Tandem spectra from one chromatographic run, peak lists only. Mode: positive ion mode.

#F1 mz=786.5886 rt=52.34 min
strong (>30%): 184.0116
medium (5-30%): 743.5851 645.5339 186.0558 185.0715
weak (<5%): 699.2672 663.5308 504.4510 367.0532

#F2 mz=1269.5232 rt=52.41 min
strong (>30%): 1251.9447 985.8776 619.3580
medium (5-30%): 1253.0793 1226.6388 1224.9377 1136.7369 1003.6414 959.7030 663.3139

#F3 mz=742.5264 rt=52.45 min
strong (>30%): 723.6793 683.4319 643.6310 601.6279 600.6378
medium (5-30%): 724.5638 644.6939 599.6052 578.7231 559.6010

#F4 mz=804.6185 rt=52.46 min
strong (>30%): 621.4838 184.0730 146.9815
medium (5-30%): 745.4693 599.5031 313.2727
weak (<5%): 489.2369 354.3712 322.0206 240.9498

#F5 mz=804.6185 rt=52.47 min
strong (>30%): 749.3175 745.5398
medium (5-30%): 763.7770 760.6870 716.5521 693.2782 664.7943 663.7308 642.7675 447.5224

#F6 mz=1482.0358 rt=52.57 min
strong (>30%): 600.5076 184.0730
medium (5-30%): 1298.4092 1156.4154 1128.2540 1063.8397 601.5128 599.5087 314.2751 313.2731

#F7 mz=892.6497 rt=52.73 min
strong (>30%): 833.5056 709.4271
medium (5-30%): 834.4200 832.8586 743.4985 707.6323
weak (<5%): 875.6816 794.4469 710.2518 708.4310

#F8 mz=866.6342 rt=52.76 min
strong (>30%): 848.7018 807.4915 784.3337 768.7961 725.6045 648.4185 636.5236 430.2695 260.1125
medium (5-30%): 707.5120

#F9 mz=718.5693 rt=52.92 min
strong (>30%): 577.5066 576.5441 183.9886
medium (5-30%): 575.5203
weak (<5%): 578.1838

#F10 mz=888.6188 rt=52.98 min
strong (>30%): 623.4985 283.0184 262.0835
medium (5-30%): 747.4957 606.5529 601.5157 425.2660 284.0221 196.2338 146.9814

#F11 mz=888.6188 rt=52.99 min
strong (>30%): 806.5468 703.7173 282.9888
medium (5-30%): 870.6488 845.7260 829.5593 790.5216 628.5919 606.5977 262.0598

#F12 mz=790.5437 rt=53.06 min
strong (>30%): 628.6068 610.6143
medium (5-30%): 612.5668 264.2119 262.2393
weak (<5%): 649.5153 598.6666

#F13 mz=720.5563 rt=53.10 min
strong (>30%): 579.5195 183.9676
medium (5-30%): 702.8511 541.4448 186.0380 184.9467
weak (<5%): 703.7471 523.5625 313.3438 285.2305

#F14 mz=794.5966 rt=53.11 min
strong (>30%): 735.5529 653.5295 183.9847
medium (5-30%): 632.6890 614.6047 186.0107 184.9743
weak (<5%): 654.2416 611.5802

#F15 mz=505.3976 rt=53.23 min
strong (>30%): 487.3297 355.1367
medium (5-30%): 459.4722 449.4314 433.3944 416.9518 367.1333 279.1896 255.1223 191.0536

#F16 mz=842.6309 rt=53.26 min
strong (>30%): 657.5621
medium (5-30%): 701.5636 656.5490 655.6398
weak (<5%): 784.5283 783.5682

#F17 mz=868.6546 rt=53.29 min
strong (>30%): 850.6636 833.5767 809.5846 727.5637 602.4008
medium (5-30%): 808.4464 786.6283 680.5276 661.7043 399.2704

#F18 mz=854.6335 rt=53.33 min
strong (>30%): 836.5049 811.1890 795.6342 756.5349
medium (5-30%): 840.3103 837.7422 688.3774 627.4917 572.2892 447.1126

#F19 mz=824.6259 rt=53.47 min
strong (>30%): 436.2811 338.3042 184.0728
medium (5-30%): 389.3035 186.0775 185.0764
weak (<5%): 283.2621 124.9996 116.0705 95.0855

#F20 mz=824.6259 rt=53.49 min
strong (>30%): 807.7240 725.9648 700.5519 662.7751 644.7823 596.1188 519.2433 514.4337 487.2787 278.1593

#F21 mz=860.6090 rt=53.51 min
strong (>30%): 773.5065 675.4598 184.0340
medium (5-30%): 772.5317 762.5809 673.5221 653.6217 207.8922
weak (<5%): 693.5743 652.5258

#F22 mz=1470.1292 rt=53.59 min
strong (>30%): 735.6161 734.9323
medium (5-30%): 917.7003 749.6387 748.6927 736.4652
weak (<5%): 1410.1382 918.6664 750.6217 737.5511

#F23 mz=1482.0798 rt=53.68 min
strong (>30%): 749.0110 735.5443 734.5941
medium (5-30%): 919.5706 760.0573 749.6703 747.5634 736.7177
weak (<5%): 750.8864 737.7964

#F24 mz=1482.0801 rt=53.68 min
strong (>30%): 1114.6659 1113.6025 748.7646 747.7556 746.3973 736.5613 735.7195 734.7152
medium (5-30%): 906.8530 749.6960

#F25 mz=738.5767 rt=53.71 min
strong (>30%): 186.0774 185.0767 184.0731
medium (5-30%): 187.0808
weak (<5%): 188.0820 124.9997

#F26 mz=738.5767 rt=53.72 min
strong (>30%): 186.0925 185.0847 184.0971
medium (5-30%): 499.3842 187.2160
weak (<5%): 677.3988 640.5463 497.3049 482.0212 481.3545

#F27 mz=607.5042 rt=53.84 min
strong (>30%): 279.2213
medium (5-30%): 589.5187 571.4692 549.6820 521.6053 481.6676 449.4757 309.1804 277.2589 225.1318

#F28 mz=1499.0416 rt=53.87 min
strong (>30%): 951.6626 768.6116 750.5962 749.6582 748.8257
medium (5-30%): 1225.0040 1132.1486 751.6929 737.6169 731.6979

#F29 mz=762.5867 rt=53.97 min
strong (>30%): 184.0122
medium (5-30%): 185.9968 184.9774

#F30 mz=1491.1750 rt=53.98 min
strong (>30%): 943.6343 760.6012 731.6194
medium (5-30%): 774.5830
weak (<5%): 756.5708 745.5861 713.7334

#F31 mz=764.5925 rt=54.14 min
strong (>30%): 186.0773 185.0766 184.0729
medium (5-30%): 187.0806
weak (<5%): 124.9995

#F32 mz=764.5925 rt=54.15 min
strong (>30%): 185.9768 185.0557 183.9266
medium (5-30%): 721.5964 623.5558 505.4658 187.1314
weak (<5%): 747.8009 581.7220 577.6942

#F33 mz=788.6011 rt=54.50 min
strong (>30%): 184.0497
medium (5-30%): 760.5181 690.7496 648.1292 522.2899 366.9623 311.3019 293.3077 212.1636
weak (<5%): 745.4244

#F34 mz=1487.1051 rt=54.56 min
strong (>30%): 763.7742 762.6243 761.5432
medium (5-30%): 760.7560 725.7978
weak (<5%): 339.1821

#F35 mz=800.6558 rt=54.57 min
strong (>30%): 184.0728
medium (5-30%): 198.0881 185.0760 164.0078 162.9556
weak (<5%): 727.5146 526.4099 206.9473 186.0778 140.1125

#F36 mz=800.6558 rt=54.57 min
strong (>30%): 782.6133 757.5499 741.5509 198.0587
medium (5-30%): 783.8716 676.5342 659.5840 658.6335 620.9017 184.1194

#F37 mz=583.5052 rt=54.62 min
strong (>30%): 565.1649 509.5539 504.4850 445.4791 419.2635 401.4456 319.2970 285.2719 283.2458
medium (5-30%): 303.2981

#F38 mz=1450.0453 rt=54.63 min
strong (>30%): 726.5146 725.4971 724.5316 364.1920
medium (5-30%): 948.7832 947.7467 584.5723 365.1992 362.2330 361.2311

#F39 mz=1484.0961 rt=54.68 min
strong (>30%): 760.3477
medium (5-30%): 1423.0746 808.8423 749.9192 718.6665 519.1882

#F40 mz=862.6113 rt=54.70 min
strong (>30%): 677.6682 185.0029 184.0295
medium (5-30%): 775.6632 655.6882 651.6430 208.0565 186.0583
weak (<5%): 782.6804 764.5457

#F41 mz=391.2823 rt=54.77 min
strong (>30%): 391.2794 293.3027
medium (5-30%): 149.0231

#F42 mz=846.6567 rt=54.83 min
strong (>30%): 661.7628 627.6021 408.4046
medium (5-30%): 828.6487 798.2366 787.5480 645.2626 602.6068 584.7009 568.3254

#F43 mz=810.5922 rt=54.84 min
strong (>30%): 751.5818 184.0097
medium (5-30%): 750.5796 627.6644
weak (<5%): 630.6702 626.6392 524.4198

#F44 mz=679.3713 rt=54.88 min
strong (>30%): 628.0980 623.3625 541.5935 519.5593 385.3819 371.0925 369.4218 339.3265 338.2798 285.1384

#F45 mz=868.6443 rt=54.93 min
strong (>30%): 727.6517
medium (5-30%): 809.5676 685.4541 655.6616
weak (<5%): 860.5188 850.8212 770.7407 743.6460 682.7177 627.7264

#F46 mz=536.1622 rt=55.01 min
strong (>30%): 415.0356 299.0610 281.0505 149.0446
medium (5-30%): 359.0277 344.9756 341.0168 223.0630 221.0838 167.0551

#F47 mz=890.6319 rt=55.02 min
strong (>30%): 808.6625 705.6312
medium (5-30%): 872.4528 847.4330 810.7917 792.6953 651.5421 630.6301 623.5237 292.1150

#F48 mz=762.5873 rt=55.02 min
strong (>30%): 185.0204 184.0718
medium (5-30%): 719.4310 509.2028 186.0764
weak (<5%): 290.9490 280.3326

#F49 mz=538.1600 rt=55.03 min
strong (>30%): 417.0340 346.9734 301.0583 300.0619 299.0612 283.0479 282.0512 281.0507 149.0447
medium (5-30%): 151.0413

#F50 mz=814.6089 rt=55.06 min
strong (>30%): 186.0772 185.0766 184.0729
medium (5-30%): 187.0806
weak (<5%): 124.9997

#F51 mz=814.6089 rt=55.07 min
strong (>30%): 186.0580 185.0760 184.0991
medium (5-30%): 796.7286 716.4491 644.7949 629.6936
weak (<5%): 691.8768 673.5420 187.0519

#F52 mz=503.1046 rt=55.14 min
strong (>30%): 344.9756 299.0609 281.0504 149.0445
medium (5-30%): 415.0353 359.0274 341.0165 326.9649 221.0838 167.0550

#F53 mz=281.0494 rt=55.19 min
strong (>30%): 281.0505
medium (5-30%): 265.0191
weak (<5%): 266.9987 263.2363 251.0020 245.2258

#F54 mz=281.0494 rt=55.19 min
strong (>30%): 264.2921 263.2727
medium (5-30%): 237.1048 222.1418 220.2002 176.1795 163.2103 161.1451 129.1361
weak (<5%): 123.1171

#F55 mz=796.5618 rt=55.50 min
strong (>30%): 655.5888
medium (5-30%): 654.5215 653.6110 627.5917 184.0383
weak (<5%): 778.8224 652.6721

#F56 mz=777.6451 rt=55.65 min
strong (>30%): 184.0459
medium (5-30%): 759.7737 694.7415 653.6635 493.3710 465.4617 437.1469 393.1999 185.9460 185.0213

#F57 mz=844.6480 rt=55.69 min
strong (>30%): 703.6749
medium (5-30%): 828.0194 826.6771 802.6395 788.3876 785.7374 781.7943 659.5632 579.6348 184.1004

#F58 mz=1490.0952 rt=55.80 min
strong (>30%): 746.5472 745.5663 744.5778 605.5549 604.5699 603.5768

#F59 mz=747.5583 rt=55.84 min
strong (>30%): 649.5153 606.5425 184.0728
medium (5-30%): 627.5307 605.5374 604.5368 341.3046 186.0768 185.0764
weak (<5%): 120.9664

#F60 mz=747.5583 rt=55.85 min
strong (>30%): 747.5568 649.6134
medium (5-30%): 465.4391 184.0301
weak (<5%): 650.4865 623.3148 621.4717 606.6056 407.3506 281.2045

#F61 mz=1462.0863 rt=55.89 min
strong (>30%): 184.0728
medium (5-30%): 1297.7408 1157.2413 1157.1151 603.5336 577.5172
weak (<5%): 1245.7985 917.2883 880.5189 452.0728

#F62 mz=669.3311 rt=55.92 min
strong (>30%): 652.3574 295.2731
medium (5-30%): 651.7427 340.0099 277.3287
weak (<5%): 650.8142

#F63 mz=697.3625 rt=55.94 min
strong (>30%): 680.6217
medium (5-30%): 679.7915 678.6521 614.6815 613.9661 603.4312 599.6329 552.5988 494.5814 492.5247

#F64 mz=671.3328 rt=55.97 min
strong (>30%): 654.2409 295.3298
medium (5-30%): 653.1180 342.0004 341.0349 340.0647 297.3328 296.3689
weak (<5%): 278.3127

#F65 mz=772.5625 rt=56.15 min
strong (>30%): 184.0729
medium (5-30%): 186.0775 185.0765 95.0849
weak (<5%): 748.5394 669.4969 294.0918 280.2903 254.2450 109.1016

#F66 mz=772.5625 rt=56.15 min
strong (>30%): 631.6267 629.4943
medium (5-30%): 754.8606 729.5035 674.6805 632.9748 630.7216 627.6306 434.5273 422.2845

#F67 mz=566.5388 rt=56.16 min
strong (>30%): 264.2604 263.2555 262.2549
medium (5-30%): 500.9897 405.8715 332.9388 215.0092 184.9660 152.9390 116.8569

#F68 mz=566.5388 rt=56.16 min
strong (>30%): 548.4457 510.1708
medium (5-30%): 511.2773 509.2005 437.3789 209.1667 185.9814

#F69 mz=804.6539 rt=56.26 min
strong (>30%): 642.7278 624.5586
medium (5-30%): 548.3813 414.1462 264.2614 262.2440 254.2574
weak (<5%): 641.6988 546.5771

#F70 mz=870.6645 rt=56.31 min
strong (>30%): 729.6031 490.3910
medium (5-30%): 853.8656 852.7407 812.8120 811.6001 685.7272 586.2297 565.2180 308.0256

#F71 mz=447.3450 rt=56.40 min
strong (>30%): 430.3749 289.2302
medium (5-30%): 431.2368 429.3982 387.3168 365.1202 307.3196 285.2800 181.0556 83.0919

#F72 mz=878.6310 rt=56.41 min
strong (>30%): 860.8502 819.7684 737.4823 627.5476
medium (5-30%): 835.4921 755.6846 660.5756 384.1323 383.2116 382.2512

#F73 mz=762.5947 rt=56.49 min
strong (>30%): 183.9839
medium (5-30%): 343.1302 184.9745
weak (<5%): 743.6509 719.3992 599.4048 580.1796 579.5120 481.3080 460.0976

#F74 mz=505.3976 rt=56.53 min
strong (>30%): 267.2964 266.3353
medium (5-30%): 487.6917 469.6734 407.3456 283.3199 251.8753

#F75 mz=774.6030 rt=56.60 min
strong (>30%): 731.5382
medium (5-30%): 651.5983 633.5981 509.3481 386.3058 184.0231
weak (<5%): 756.7821 732.4523 611.6956 534.4233

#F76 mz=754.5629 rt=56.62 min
strong (>30%): 736.5907 390.2895 389.3112 366.2561 365.2457 364.2643
medium (5-30%): 735.6055 613.5681 497.3246 391.3163

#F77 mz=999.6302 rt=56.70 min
strong (>30%): 373.0839 330.0453
medium (5-30%): 956.7225 232.0245
weak (<5%): 957.6847 627.6158 374.0932

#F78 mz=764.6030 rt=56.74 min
strong (>30%): 183.9819
medium (5-30%): 185.9731 184.9805

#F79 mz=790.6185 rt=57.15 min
strong (>30%): 184.0246
medium (5-30%): 186.0398 185.0356

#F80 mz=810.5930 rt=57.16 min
strong (>30%): 627.5322 605.5497 184.0731 146.9816
medium (5-30%): 810.5982 751.5234 264.2683
weak (<5%): 467.2531 252.2683

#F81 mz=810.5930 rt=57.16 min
strong (>30%): 751.5671 630.6600
medium (5-30%): 648.7399 627.5580
weak (<5%): 632.7027 618.7124

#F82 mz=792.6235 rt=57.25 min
strong (>30%): 186.0773 185.0766 184.0730
medium (5-30%): 187.0806
weak (<5%): 651.5290 164.0080 124.9995

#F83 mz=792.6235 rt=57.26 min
strong (>30%): 651.5347 185.9988 185.0094 184.0065
medium (5-30%): 749.5491 637.6810 187.0378
weak (<5%): 694.5046 652.9423 188.0656

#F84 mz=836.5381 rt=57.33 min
strong (>30%): 777.6135 656.5835
medium (5-30%): 779.0496 713.4392 674.6572 653.6113 651.5663
weak (<5%): 738.7273 712.5012 675.9547

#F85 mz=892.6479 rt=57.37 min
strong (>30%): 810.7021 607.7457 606.6041 605.5681
medium (5-30%): 848.2906 835.5729 794.4736 789.8975 707.5669 316.1971

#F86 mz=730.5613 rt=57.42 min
strong (>30%): 341.2944 340.2919 339.2885
medium (5-30%): 392.2815 391.2787 390.2751 293.3016 292.2995 95.0853
weak (<5%): 121.1010

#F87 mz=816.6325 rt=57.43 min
strong (>30%): 184.0821
medium (5-30%): 773.4965 675.6188 185.9936 184.9526

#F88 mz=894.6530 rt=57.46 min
strong (>30%): 711.4451
medium (5-30%): 712.4495 603.5349 371.1484 292.1298
weak (<5%): 855.3091 801.3149 551.4476 510.3725 146.9814

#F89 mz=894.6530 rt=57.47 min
strong (>30%): 836.4832 835.4497 711.5281
medium (5-30%): 876.8052 837.4357 712.5140 292.1330
weak (<5%): 728.5424 510.5416 382.9311

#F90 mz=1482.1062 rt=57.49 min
strong (>30%): 980.8638 754.5986 753.6318 752.6062 729.5846 728.7630 392.3609
medium (5-30%): 1002.8147 979.7240 393.3319

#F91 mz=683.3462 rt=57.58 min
strong (>30%): 665.3905 664.7515 584.5914 523.4584 431.0119 400.4466 399.3380 173.1740 164.1405
medium (5-30%): 358.3499

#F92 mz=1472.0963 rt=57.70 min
strong (>30%): 752.5538 720.5679 579.4667
medium (5-30%): 1436.4281 970.9435 392.2706 361.1865
weak (<5%): 845.3290 753.7953 734.9675

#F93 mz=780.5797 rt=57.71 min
strong (>30%): 618.5642 600.5594
medium (5-30%): 762.5378 602.5535 393.4427
weak (<5%): 639.5099 588.6448 392.2833 388.7125 264.2186

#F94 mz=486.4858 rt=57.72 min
strong (>30%): 431.4074
medium (5-30%): 456.3317 439.4447 235.1265 200.0291 163.1126 132.1063
weak (<5%): 274.9901

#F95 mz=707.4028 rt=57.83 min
strong (>30%): 690.2675 351.2967 322.0196
medium (5-30%): 688.7000 609.6131 587.6558 333.3674
weak (<5%): 467.3223 441.1759 371.1120

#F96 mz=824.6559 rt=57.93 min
strong (>30%): 264.2682 184.0731
medium (5-30%): 644.6314 282.2792 278.2842 252.2680 185.0766
weak (<5%): 266.2839 186.0771 124.9996

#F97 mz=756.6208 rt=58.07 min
strong (>30%): 756.6312 738.6091 697.5415 615.6024
medium (5-30%): 739.5985 658.6970 614.6525 613.5458 573.5398 392.2987

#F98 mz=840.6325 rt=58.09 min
strong (>30%): 840.6443 183.9589
medium (5-30%): 655.6083 556.2188 491.5013
weak (<5%): 822.7893 764.8579 508.3750 502.2981 185.0557

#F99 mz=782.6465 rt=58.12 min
strong (>30%): 184.0729
medium (5-30%): 264.2573 263.2558 262.2525 146.9814
weak (<5%): 602.5760 599.4998 280.2630 251.2547 250.2520

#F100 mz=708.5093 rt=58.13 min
strong (>30%): 608.3928 552.3306 496.2678
medium (5-30%): 664.4546 607.3915 551.3278 495.2654
weak (<5%): 440.2042

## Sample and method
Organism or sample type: Mus musculus
MS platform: LTQ Orbitrap Velos
Study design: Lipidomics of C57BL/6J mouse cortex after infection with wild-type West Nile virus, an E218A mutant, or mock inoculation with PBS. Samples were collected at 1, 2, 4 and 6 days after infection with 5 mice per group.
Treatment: wild-type West Nile virus
Material: brain cortex
Strain: C57BL/6J
Method: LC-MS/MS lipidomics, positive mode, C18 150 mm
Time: 4 days
Extract: MPLEx chloroform/methanol, lipid phase
Study: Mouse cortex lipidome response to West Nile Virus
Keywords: omics, lipidomics, WNV
